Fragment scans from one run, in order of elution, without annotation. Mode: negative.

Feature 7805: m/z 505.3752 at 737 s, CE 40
50.203,21;59.013,1000;102.562,22;445.355,56

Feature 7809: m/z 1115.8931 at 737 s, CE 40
301.801,23;801.564,32;983.745,44;1025.815,60;1055.872,1000

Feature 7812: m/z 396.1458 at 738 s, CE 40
61.987,170;183.011,232;301.795,60;311.169,1000;335.211,33;396.146,85

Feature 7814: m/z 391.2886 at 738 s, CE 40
59.013,1000;331.267,21

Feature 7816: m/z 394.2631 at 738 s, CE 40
59.013,364;61.987,1000;96.959,326;141.933,135;301.791,272;309.173,475;386.314,193

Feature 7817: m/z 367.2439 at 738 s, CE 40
68.904,845;76.094,1000;297.053,857;331.919,901

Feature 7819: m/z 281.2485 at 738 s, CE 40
97.083,5;213.191,5;281.248,1000

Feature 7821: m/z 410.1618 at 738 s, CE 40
61.987,128;183.011,203;301.803,78;325.184,1000;366.678,34;410.163,93

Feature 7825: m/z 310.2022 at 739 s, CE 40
61.987,48;96.959,271;98.024,1000;122.944,52;136.059,53;174.169,49;234.804,50;248.202,93;266.212,210;301.779,78

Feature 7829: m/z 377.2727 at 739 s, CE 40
61.796,943;64.025,932;98.732,1000;173.788,875

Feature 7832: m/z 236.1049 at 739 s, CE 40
52.009,65;61.987,85;68.956,69;79.956,161;148.052,86;177.091,456;192.115,319;219.029,70;236.104,1000

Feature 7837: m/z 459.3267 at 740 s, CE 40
109.091,46;112.839,49;164.793,52;301.798,66;459.326,1000

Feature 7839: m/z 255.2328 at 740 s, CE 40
255.233,1000;255.296,8

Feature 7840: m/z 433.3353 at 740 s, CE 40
59.013,1000;61.988,21;113.026,28;115.034,24;301.801,34

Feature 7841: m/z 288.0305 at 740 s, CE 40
59.013,1000;99.925,20;115.919,25;116.927,35;158.938,60;203.972,53;227.972,68

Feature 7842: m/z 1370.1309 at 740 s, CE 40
131.088,85;547.240,27;617.330,20;701.403,22;757.474,72;771.489,25;983.741,874;1237.707,35;1238.038,1000;1238.375,26;1352.123,107;1370.132,30

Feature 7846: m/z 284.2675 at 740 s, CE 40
54.666,21;61.962,17;62.668,17;83.387,20;91.751,16;118.758,20;127.256,16;192.374,20;279.535,22;284.267,1000

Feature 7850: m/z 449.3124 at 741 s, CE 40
131.038,871;255.277,864;299.975,1000;345.762,972

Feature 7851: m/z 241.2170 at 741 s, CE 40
59.012,190;114.950,71;124.922,51;131.832,51;156.961,66;199.007,79;225.026,60;241.217,1000

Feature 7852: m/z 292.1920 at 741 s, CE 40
59.013,172;61.987,734;98.024,350;136.089,505;193.159,1000;207.012,209;235.119,108;246.111,98;248.203,596;292.195,430

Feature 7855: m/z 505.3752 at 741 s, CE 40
59.013,1000;203.178,25;266.257,27;301.787,43;445.355,93

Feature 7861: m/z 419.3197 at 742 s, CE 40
57.596,284;59.013,1000;65.971,316;102.403,320;115.384,303;301.786,410

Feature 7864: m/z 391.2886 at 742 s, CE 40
59.013,1000;331.268,22

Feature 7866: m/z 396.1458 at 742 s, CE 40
61.987,139;63.906,37;183.012,232;301.793,72;311.168,1000;341.925,32;396.145,123

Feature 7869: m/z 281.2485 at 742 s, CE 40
281.173,9;281.248,1000

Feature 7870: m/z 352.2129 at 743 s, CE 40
59.013,630;61.987,248;98.024,496;99.080,445;132.129,295;193.160,828;221.155,794;235.122,646;266.214,1000;301.775,320;301.809,399

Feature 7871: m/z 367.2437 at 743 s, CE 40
53.179,541;301.781,1000

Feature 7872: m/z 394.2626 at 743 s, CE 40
59.013,365;61.987,1000;96.959,352;173.851,157;301.783,232;309.174,749

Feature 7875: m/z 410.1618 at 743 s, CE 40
60.983,38;61.987,151;117.137,37;183.011,299;183.027,43;232.060,48;261.714,44;271.707,47;325.185,1000;325.227,74;400.487,48;410.164,122

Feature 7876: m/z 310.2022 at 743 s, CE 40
96.959,188;98.023,1000;248.202,89;266.213,172

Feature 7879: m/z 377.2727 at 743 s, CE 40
54.669,1000;83.712,888;236.826,886;339.131,895

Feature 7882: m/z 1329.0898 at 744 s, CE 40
157.857,33;301.788,62;361.283,29;463.979,29;519.207,30;656.586,33;983.742,227;984.745,706;1238.048,59;1239.040,1000;1311.099,136;1329.108,38

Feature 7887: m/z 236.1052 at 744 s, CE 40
59.013,95;79.956,148;177.091,422;192.115,346;218.093,77;236.105,1000

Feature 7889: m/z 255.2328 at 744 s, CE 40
63.810,10;255.233,1000

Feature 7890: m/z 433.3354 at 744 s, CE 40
59.013,1000;301.792,42;331.270,23

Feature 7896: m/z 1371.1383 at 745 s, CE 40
131.089,63;301.782,30;301.816,22;393.458,21;518.528,22;533.224,23;757.482,32;758.474,42;772.498,25;915.701,23;983.741,292;984.745,780;1238.038,123;1239.039,1000;1353.123,123

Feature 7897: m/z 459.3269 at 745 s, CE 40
69.919,48;105.972,43;117.959,47;272.321,55;281.822,49;459.327,1000

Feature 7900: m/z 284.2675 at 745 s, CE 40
118.851,19;281.896,23;284.268,1000

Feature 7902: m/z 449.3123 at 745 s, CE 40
61.618,683;71.569,628;89.246,675;94.731,650;132.417,651;136.330,685;268.625,667;301.805,1000;405.210,783

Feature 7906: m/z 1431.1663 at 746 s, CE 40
301.797,271;653.319,152;983.733,254;984.748,829;1019.251,151;1239.036,1000;1299.009,288;1317.019,327;1413.084,378

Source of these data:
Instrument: Thermo Q Exactive HF hybrid Orbitrap
Run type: blank
Project: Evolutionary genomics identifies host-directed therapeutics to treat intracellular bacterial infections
